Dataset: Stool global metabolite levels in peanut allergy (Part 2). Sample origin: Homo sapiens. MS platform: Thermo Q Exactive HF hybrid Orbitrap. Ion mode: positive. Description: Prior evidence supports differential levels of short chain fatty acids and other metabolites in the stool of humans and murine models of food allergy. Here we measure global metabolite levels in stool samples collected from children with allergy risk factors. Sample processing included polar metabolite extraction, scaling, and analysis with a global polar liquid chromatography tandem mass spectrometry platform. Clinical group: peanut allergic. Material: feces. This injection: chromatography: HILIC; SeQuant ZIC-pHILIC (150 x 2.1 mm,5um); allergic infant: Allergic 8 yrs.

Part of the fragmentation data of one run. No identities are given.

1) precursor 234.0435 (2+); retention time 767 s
mz: [58.9959, 86.9905, 88.0399, 100.0220, 105.0008, 112.0739, 144.9929, 146.0271, 192.0326, 216.0983]
intensity: [1368, 576, 516, 2372, 387, 395, 1622, 7499, 9999, 390]

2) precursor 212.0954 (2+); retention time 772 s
mz: [58.0660, 59.0500, 70.0659, 72.0815, 88.0763, 90.0918, 123.0115, 168.0684, 212.0952]
intensity: [580, 101, 70, 428, 159, 294, 320, 118, 9999]

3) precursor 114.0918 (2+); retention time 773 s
mz: [54.1217, 58.9294, 68.0502, 69.0707, 69.6757, 69.7734, 72.0814, 72.6485, 72.6542, 72.6764, 75.7674, 75.7723, 75.7778, 77.9347, 79.0550, 79.1071, 79.1275, 82.6495, 82.6549, 82.6610, 86.4540, 86.4604, 86.5406, 96.0813, 97.0653, 104.6119, 107.8699, 114.0917]
intensity: [135, 167, 179, 583, 132, 125, 240, 154, 151, 121, 128, 171, 216, 136, 759, 126, 117, 130, 121, 141, 122, 124, 121, 565, 120, 119, 174, 9999]

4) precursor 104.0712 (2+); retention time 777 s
mz: [57.0344, 58.0660, 68.0503, 69.0343, 75.4398, 77.9369, 78.6223, 78.7563, 82.3330, 86.0607, 87.0447, 94.5002, 104.0711, 107.8675]
intensity: [262, 2512, 2134, 839, 153, 167, 160, 150, 139, 4318, 1383, 133, 9999, 132]

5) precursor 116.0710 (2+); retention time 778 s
mz: [70.0659, 116.0711]
intensity: [9999, 2683]

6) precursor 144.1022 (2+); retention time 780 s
mz: [69.8590, 72.6126, 72.6354, 72.7225, 75.7438, 75.9078, 77.9375, 79.0553, 79.0598, 79.0861, 79.1399, 79.1805, 79.1852, 79.2844, 81.0706, 82.6134, 86.4212, 86.4363, 94.8265, 95.0736, 96.2206, 99.7559, 109.0653, 126.0915, 127.0760, 133.7458, 144.1020, 154.8079]
intensity: [78, 91, 77, 74, 85, 88, 87, 643, 109, 72, 84, 121, 80, 81, 2308, 75, 113, 78, 80, 81, 91, 82, 989, 987, 112, 76, 9999, 88]

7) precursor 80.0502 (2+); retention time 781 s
mz: [53.0395, 80.0502]
intensity: [124, 9999]

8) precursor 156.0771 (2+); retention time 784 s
mz: [54.0348, 55.0188, 70.6950, 72.7251, 75.7027, 75.7400, 82.0296, 82.6230, 83.0611, 93.0455, 95.0607, 100.0397, 110.0717, 125.0348, 156.0769]
intensity: [568, 460, 350, 308, 350, 306, 1343, 312, 1587, 442, 544, 1947, 9999, 6811, 5234]

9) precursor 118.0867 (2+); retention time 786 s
mz: [55.0551, 56.0504, 72.0816, 72.6209, 75.8558, 79.1244, 82.0658, 82.6792, 83.0496, 86.3647, 100.0762, 101.0602, 118.0865]
intensity: [4096, 1938, 9999, 305, 320, 328, 1633, 314, 432, 350, 3847, 3632, 5864]

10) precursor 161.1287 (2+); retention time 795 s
mz: [58.0660, 100.0764, 104.0710, 161.1283]
intensity: [9999, 546, 2318, 5893]

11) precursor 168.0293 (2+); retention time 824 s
mz: [56.0503, 66.0346, 94.0294, 112.0395, 122.0241, 140.0343, 168.0293]
intensity: [172, 363, 2080, 186, 370, 4511, 9999]

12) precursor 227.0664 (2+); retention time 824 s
mz: [68.0503, 80.0502, 94.0293, 96.0450, 124.0398, 138.0552, 166.0501, 184.0606, 210.0404, 227.0663]
intensity: [1805, 1843, 363, 2656, 2365, 3259, 4753, 9999, 784, 6659]

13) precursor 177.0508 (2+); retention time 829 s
mz: [70.0296, 70.0660, 74.0245, 88.0400, 114.0917, 116.0346, 131.0456, 134.0450, 159.0403, 159.1135, 160.0969]
intensity: [604, 1484, 6005, 7821, 2411, 4570, 482, 9999, 383, 685, 2234]

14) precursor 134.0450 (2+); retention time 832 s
mz: [53.1748, 58.9294, 68.0503, 72.0813, 72.4141, 72.4404, 72.4462, 72.5022, 74.0244, 75.5002, 75.5293, 75.5638, 78.7857, 78.8196, 78.8454, 78.8826, 82.4301, 86.1445, 86.1802, 86.3559, 88.0400, 98.0607, 115.5169, 116.0342, 116.0709, 130.1080, 134.0451, 154.6162]
intensity: [310, 303, 548, 521, 337, 301, 323, 348, 9999, 345, 394, 431, 365, 409, 383, 454, 493, 348, 383, 357, 6284, 451, 301, 746, 1090, 309, 640, 428]

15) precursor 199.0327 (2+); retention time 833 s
mz: [51.6951, 53.1419, 67.4400, 68.1436, 69.0708, 69.8270, 70.0658, 70.6921, 72.6922, 75.8079, 78.9616, 79.1506, 79.2147, 107.8734, 136.7426, 138.2480, 156.0268, 182.0064, 199.0325]
intensity: [359, 369, 412, 402, 471, 388, 435, 489, 432, 530, 492, 617, 428, 491, 395, 460, 9999, 918, 5307]

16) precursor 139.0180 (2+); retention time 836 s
mz: [56.9656, 67.0227, 67.0922, 67.1212, 72.5511, 72.9670, 75.7369, 75.8109, 75.8290, 75.8612, 75.9056, 77.9410, 82.6403, 90.5007, 107.8769, 110.9624, 122.1782, 132.7423, 154.8251, 154.8466]
intensity: [9999, 1301, 1466, 1352, 1445, 1405, 1965, 1691, 1348, 1489, 1680, 2666, 1900, 1665, 2047, 1603, 1549, 1904, 1656, 1900]

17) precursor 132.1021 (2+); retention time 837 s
mz: [55.0552, 58.9341, 60.0818, 69.0708, 69.4788, 72.3871, 72.4334, 73.0656, 75.4506, 75.5532, 78.7070, 78.7289, 78.8201, 78.8734, 82.2403, 82.2636, 82.3965, 86.0469, 86.0971, 86.1455, 90.0646, 90.2438, 99.2487, 100.5289, 107.8715, 108.2963, 109.5146, 132.1024]
intensity: [543, 348, 1567, 539, 372, 460, 398, 589, 489, 384, 468, 491, 419, 643, 495, 422, 384, 400, 9999, 509, 471, 452, 401, 388, 581, 391, 397, 1789]

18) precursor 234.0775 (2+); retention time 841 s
mz: [54.1226, 72.5809, 72.7057, 72.7311, 75.8332, 75.8601, 79.0346, 79.1276, 79.1667, 79.1827, 79.1958, 82.5736, 82.6285, 82.7420, 82.7564, 86.3580, 86.3960, 86.4267, 86.5622, 90.6017, 90.6372, 99.6466, 112.0735, 144.9931, 154.7497, 181.5195, 217.1083, 234.0769]
intensity: [289, 268, 277, 320, 324, 264, 264, 245, 294, 281, 382, 264, 294, 255, 298, 491, 247, 446, 281, 253, 266, 247, 1743, 6699, 390, 261, 1577, 9999]

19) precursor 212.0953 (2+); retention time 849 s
mz: [58.0660, 59.0501, 70.0661, 72.0815, 88.0763, 90.0921, 123.0113, 168.0687, 195.1130, 212.0953]
intensity: [544, 85, 64, 443, 143, 340, 309, 105, 117, 9999]

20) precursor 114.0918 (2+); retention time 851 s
mz: [55.0551, 69.0708, 72.0815, 72.6651, 72.6933, 75.7966, 77.7903, 79.0420, 79.0505, 79.0548, 79.0891, 79.1301, 79.1528, 82.5574, 82.6031, 82.6454, 82.6891, 82.7134, 86.3866, 86.4931, 86.5452, 94.9282, 96.0813, 96.2219, 99.4859, 107.8758, 114.0917, 132.6327]
intensity: [100, 727, 92, 96, 101, 120, 86, 114, 103, 661, 142, 116, 98, 101, 92, 96, 87, 121, 116, 85, 90, 96, 450, 92, 86, 145, 9999, 86]

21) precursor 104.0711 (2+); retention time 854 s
mz: [52.5312, 57.0346, 58.0659, 58.9346, 66.8137, 66.8402, 68.0502, 69.0344, 69.5416, 69.5968, 69.6449, 72.4682, 72.5568, 72.5781, 75.5837, 75.6093, 76.5381, 77.9378, 77.9429, 78.9317, 79.0290, 82.4779, 82.4882, 86.0607, 87.0449, 94.8006, 104.0711, 107.8740]
intensity: [345, 645, 2820, 600, 443, 406, 4025, 568, 374, 510, 452, 629, 586, 590, 453, 483, 406, 441, 478, 491, 690, 633, 394, 4331, 2514, 465, 9999, 485]

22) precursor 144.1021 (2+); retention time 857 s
mz: [59.2607, 72.3688, 72.3808, 75.4724, 77.9347, 78.7690, 78.7988, 78.8070, 78.8126, 78.8235, 78.8285, 78.8442, 78.8921, 79.0549, 81.0706, 84.0812, 86.0537, 86.1349, 90.1168, 98.0604, 107.8685, 108.1851, 109.0652, 121.7736, 126.0916, 127.0761, 132.4849, 144.1021]
intensity: [97, 99, 130, 102, 95, 114, 152, 113, 141, 96, 118, 98, 112, 645, 1940, 109, 106, 104, 98, 119, 129, 98, 810, 136, 1152, 103, 114, 9999]

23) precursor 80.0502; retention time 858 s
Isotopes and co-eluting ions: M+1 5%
mz: [53.0394, 80.0502]
intensity: [141, 9999]

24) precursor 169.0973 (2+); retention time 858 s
mz: [54.1232, 70.0658, 70.6908, 77.9382, 77.9728, 77.9798, 78.0045, 78.0330, 78.0562, 81.4546, 81.4772, 85.2047, 96.2163, 121.7787, 134.0603, 141.0372, 152.0707, 153.0847, 169.0973, 180.1027]
intensity: [297, 367, 266, 304, 262, 294, 310, 267, 278, 310, 261, 293, 337, 278, 3364, 323, 8568, 1531, 9999, 891]

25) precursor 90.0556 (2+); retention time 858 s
mz: [66.4778, 69.1999, 69.3348, 72.0816, 72.1127, 72.1172, 72.1333, 72.1374, 73.0848, 75.2134, 75.2184, 75.2400, 77.9406, 78.5238, 78.5471, 82.0522, 82.0769, 82.0911, 85.8242, 86.3597, 90.0559, 94.1917, 94.1983, 96.2205, 100.0254, 103.8456, 103.8533, 109.2474]
intensity: [672, 634, 661, 9999, 1014, 908, 782, 965, 3205, 688, 869, 951, 713, 1001, 843, 773, 784, 714, 886, 721, 2005, 790, 660, 782, 717, 640, 784, 638]

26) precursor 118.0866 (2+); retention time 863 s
mz: [55.0552, 56.0505, 69.6848, 69.7266, 69.7790, 72.0815, 72.6649, 72.6944, 72.7158, 72.7210, 72.7415, 75.8245, 75.8472, 79.0395, 79.1223, 79.1509, 79.1800, 82.0660, 86.3705, 86.4805, 86.5466, 90.5886, 99.5104, 100.0764, 101.0604, 104.6111, 118.0865, 132.7502]
intensity: [1529, 584, 363, 327, 344, 9999, 341, 353, 399, 478, 356, 366, 393, 400, 403, 357, 449, 1573, 441, 358, 391, 352, 346, 1639, 1383, 364, 6679, 384]

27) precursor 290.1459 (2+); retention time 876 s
mz: [60.0566, 64.4306, 70.0297, 70.0659, 71.0500, 72.0816, 72.6360, 74.0246, 75.7080, 86.3562, 104.5841, 107.8708, 112.0877, 115.0865, 116.0710, 132.5982, 154.6801, 158.0560, 158.0930, 175.1191, 176.1035, 245.1245, 272.1350, 273.1195, 290.1458]
intensity: [331, 80, 334, 2575, 277, 380, 94, 263, 101, 130, 79, 84, 287, 94, 239, 93, 113, 144, 399, 1848, 341, 386, 79, 1056, 9999]

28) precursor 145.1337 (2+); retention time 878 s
mz: [59.6956, 60.0819, 72.0816, 75.7020, 75.7478, 77.9348, 78.9750, 79.0296, 79.0783, 79.2047, 82.5232, 82.7367, 86.0609, 86.0972, 86.3784, 86.4339, 86.5047, 89.7814, 99.5059, 107.8694, 109.9759, 112.8661, 121.9666, 128.1072, 145.1333, 154.7335, 154.7527, 159.0550]
intensity: [371, 396, 3664, 539, 482, 502, 758, 616, 566, 366, 585, 471, 567, 4467, 485, 437, 413, 364, 407, 540, 572, 380, 754, 9999, 4455, 547, 464, 442]

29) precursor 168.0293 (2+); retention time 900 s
mz: [56.0503, 66.0346, 78.0345, 79.1843, 94.0293, 122.0239, 140.0342, 168.0292]
intensity: [148, 345, 156, 147, 2248, 326, 4545, 9999]

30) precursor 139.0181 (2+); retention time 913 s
mz: [53.5068, 56.9657, 58.9307, 72.0817, 75.1483, 77.9362, 78.2982, 78.3447, 78.4215, 78.4304, 78.4501, 78.4566, 78.4874, 78.4942, 79.8191, 81.8681, 81.9707, 81.9758, 82.0229, 85.7456, 85.7873, 86.3547, 94.0689, 96.2144, 96.2206, 114.9645, 121.7749, 128.1483]
intensity: [2040, 9999, 2102, 2008, 2771, 3186, 2062, 2398, 3159, 3379, 2156, 2873, 2246, 2917, 2044, 2394, 2585, 2622, 2839, 2597, 3010, 2795, 2358, 2441, 2800, 2109, 2768, 2110]

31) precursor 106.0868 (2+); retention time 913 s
mz: [50.3051, 54.1250, 60.0455, 61.6393, 69.3529, 70.0659, 71.0500, 71.4138, 72.2693, 72.3236, 75.3971, 77.9397, 78.6163, 78.6878, 78.7126, 78.7283, 82.2127, 82.2341, 82.2463, 86.0293, 86.0569, 86.1775, 88.0764, 89.0426, 90.2378, 96.2213, 106.0868, 114.2676]
intensity: [752, 1043, 1357, 936, 758, 8656, 9833, 1008, 1194, 886, 1106, 1006, 762, 1134, 1484, 842, 815, 766, 961, 982, 857, 1025, 9999, 1420, 912, 974, 9711, 785]

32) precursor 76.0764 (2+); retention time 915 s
mz: [58.0660, 76.0765]
intensity: [9999, 1348]

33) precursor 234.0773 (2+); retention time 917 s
mz: [70.6962, 75.8123, 79.1473, 86.4120, 112.0735, 144.9931, 217.1070, 234.0771]
intensity: [251, 238, 239, 263, 1676, 7646, 347, 9999]

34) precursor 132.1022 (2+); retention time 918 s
mz: [57.8802, 64.4139, 66.9781, 69.0709, 69.7410, 72.6351, 72.6778, 72.6826, 75.7586, 75.8344, 77.9401, 79.0881, 79.1069, 79.1321, 79.1369, 82.6423, 82.6941, 86.0972, 86.4237, 86.4355, 86.4625, 86.4731, 86.4968, 90.5681, 94.9338, 94.9674, 114.0916, 132.1022]
intensity: [479, 534, 473, 615, 618, 713, 545, 496, 583, 523, 568, 569, 619, 448, 701, 701, 663, 9999, 535, 467, 487, 479, 559, 495, 459, 554, 481, 2350]

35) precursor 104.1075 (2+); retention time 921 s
mz: [58.0660, 60.0817, 67.0014, 72.5735, 72.6679, 72.6811, 72.7255, 75.7871, 75.8095, 79.1294, 79.1391, 79.1899, 82.6988, 86.0607, 86.3555, 87.0446, 104.1075, 107.8704]
intensity: [395, 2149, 75, 65, 68, 110, 81, 70, 80, 65, 76, 70, 76, 233, 81, 212, 9999, 77]

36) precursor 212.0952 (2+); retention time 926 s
mz: [58.0660, 59.0499, 72.0816, 88.0767, 90.0919, 123.0113, 168.0682, 212.0952]
intensity: [520, 105, 409, 136, 268, 300, 102, 9999]

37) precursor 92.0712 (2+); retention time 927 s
mz: [56.0504, 69.1656, 74.0608, 75.1013, 75.1752, 75.1961, 78.4023, 78.4702, 78.5131, 78.6032, 78.6319, 82.0030, 82.0372, 82.2997, 85.6844, 85.8049, 92.0711, 96.2273]
intensity: [5595, 472, 9999, 558, 530, 572, 521, 701, 812, 485, 573, 723, 649, 541, 828, 609, 8891, 619]

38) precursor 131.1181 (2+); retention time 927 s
mz: [55.0550, 61.7335, 72.0453, 72.0816, 72.2963, 72.3526, 72.4316, 75.4038, 75.4587, 75.4900, 75.5479, 75.5625, 77.9420, 78.7426, 78.8142, 78.8565, 78.8697, 82.2795, 82.4155, 86.0976, 90.2843, 107.8807, 109.6312, 114.0918, 121.7427, 121.7819, 131.1180, 138.3792]
intensity: [365, 336, 1113, 7157, 379, 341, 524, 395, 341, 359, 432, 366, 431, 346, 438, 338, 549, 381, 338, 409, 334, 360, 333, 9999, 384, 352, 2656, 330]

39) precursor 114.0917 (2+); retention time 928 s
mz: [58.9338, 66.2781, 69.0706, 69.7928, 72.0451, 72.0815, 72.6041, 72.6087, 72.6473, 75.7723, 75.8312, 75.8906, 77.9424, 79.0422, 79.0548, 79.0596, 79.1377, 82.6120, 82.8315, 86.3616, 86.3787, 86.4145, 86.6037, 90.4743, 90.5700, 94.8593, 96.0812, 114.0917]
intensity: [90, 96, 431, 93, 119, 204, 112, 130, 99, 125, 100, 113, 96, 108, 679, 132, 119, 93, 98, 106, 115, 100, 129, 104, 104, 93, 471, 9999]

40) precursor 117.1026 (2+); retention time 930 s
mz: [58.0661, 58.9363, 72.0454, 85.7207, 100.0762]
intensity: [787, 319, 876, 312, 9999]

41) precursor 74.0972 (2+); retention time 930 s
mz: [56.0503, 57.0341, 58.9336, 61.5439, 63.9814, 66.5351, 66.5665, 66.5702, 69.2784, 69.3117, 69.3537, 72.1701, 72.1945, 72.2090, 72.2301, 72.2343, 72.2415, 72.2750, 74.0972, 78.6483, 82.1833, 85.9163, 85.9443, 85.9620, 86.3582, 90.0075, 94.2925, 94.3452]
intensity: [319, 89, 110, 95, 122, 148, 154, 88, 122, 149, 100, 102, 116, 94, 161, 113, 85, 99, 9999, 151, 132, 99, 87, 153, 100, 102, 85, 99]

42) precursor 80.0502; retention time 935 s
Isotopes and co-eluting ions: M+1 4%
mz: [53.0395, 80.0502]
intensity: [167, 9999]

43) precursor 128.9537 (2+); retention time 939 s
mz: [58.9263, 62.9826, 72.0801, 72.0972, 72.1764, 75.1758, 75.1986, 75.2717, 75.2782, 77.9312, 78.4994, 78.5044, 78.5668, 78.5773, 78.5829, 81.9942, 82.0283, 82.1049, 82.1114, 82.1187, 85.7998, 85.8825, 85.8887, 85.8972, 89.8319, 109.3205, 128.9537, 131.8911]
intensity: [355, 2469, 244, 319, 282, 291, 384, 291, 276, 271, 386, 430, 312, 316, 283, 254, 281, 242, 297, 352, 269, 289, 303, 309, 380, 251, 9999, 242]

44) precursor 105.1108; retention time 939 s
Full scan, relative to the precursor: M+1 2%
mz: [58.9289, 59.0695, 60.0817, 61.0850, 86.1077, 105.1109]
intensity: [110, 83, 765, 1199, 98, 9999]

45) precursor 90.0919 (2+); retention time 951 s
mz: [55.0552, 57.0581, 72.0816, 72.5032, 73.0655, 73.0850, 90.0921]
intensity: [4172, 425, 9999, 316, 1681, 318, 2651]

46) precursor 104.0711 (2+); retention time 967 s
mz: [58.0659, 59.0739, 60.0817, 78.8890, 78.9148, 86.0607, 87.0449, 104.0715]
intensity: [1714, 344, 9999, 309, 348, 959, 323, 2251]

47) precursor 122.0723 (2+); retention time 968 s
mz: [57.0343, 58.0660, 60.0453, 61.0293, 68.0503, 69.0343, 81.0454, 86.0607, 87.0447, 104.0711, 105.0548, 122.0715]
intensity: [400, 1768, 735, 1222, 2834, 4703, 1476, 6410, 2172, 9999, 414, 2106]

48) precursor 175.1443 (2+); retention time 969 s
mz: [56.0504, 75.8716, 79.1740, 84.0815, 86.5516, 107.8803, 130.0865, 130.1231, 175.1442]
intensity: [375, 304, 327, 9999, 409, 308, 8144, 1076, 9145]

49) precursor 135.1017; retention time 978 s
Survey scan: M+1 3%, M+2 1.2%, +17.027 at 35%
mz: [73.0658, 82.1131, 85.8742, 85.8846, 85.8964, 86.0144, 89.9347, 90.0836, 104.1046, 104.1133, 125.0714, 133.1147]
intensity: [9999, 3261, 3271, 3382, 3712, 2618, 2882, 2985, 2832, 3068, 4259, 2666]

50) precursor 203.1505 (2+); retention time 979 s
mz: [70.0659, 70.6997, 71.0611, 72.0816, 72.7547, 75.9347, 75.9604, 76.0460, 79.2157, 79.3644, 82.7715, 82.8339, 84.0816, 86.5781, 86.6770, 88.0876, 95.0934, 104.7775, 112.1129, 115.0875, 116.0710, 129.1388, 132.8957, 133.0975, 155.0170, 158.1296, 172.1083, 203.1508]
intensity: [5473, 296, 1878, 231, 296, 234, 242, 224, 316, 231, 240, 241, 467, 250, 243, 1429, 228, 259, 1028, 272, 2522, 1484, 275, 1209, 252, 889, 1770, 9999]

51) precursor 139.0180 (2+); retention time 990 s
mz: [53.3345, 56.9657, 66.6208, 72.2284, 72.2450, 75.3090, 77.5583, 78.4167, 78.5868, 78.6116, 78.6470, 78.6818, 78.7116, 81.0455, 82.0658, 85.9287, 85.9673, 85.9824, 86.3595, 89.7868, 94.1438, 98.8491, 103.8516, 103.9734, 107.8760, 109.3921, 122.0716, 133.1359]
intensity: [2021, 9999, 1960, 2262, 2025, 2268, 2014, 2286, 2019, 2435, 2658, 2220, 2312, 7987, 2519, 2539, 2457, 2590, 2561, 2651, 2632, 2181, 2027, 1964, 2802, 2076, 9657, 2127]
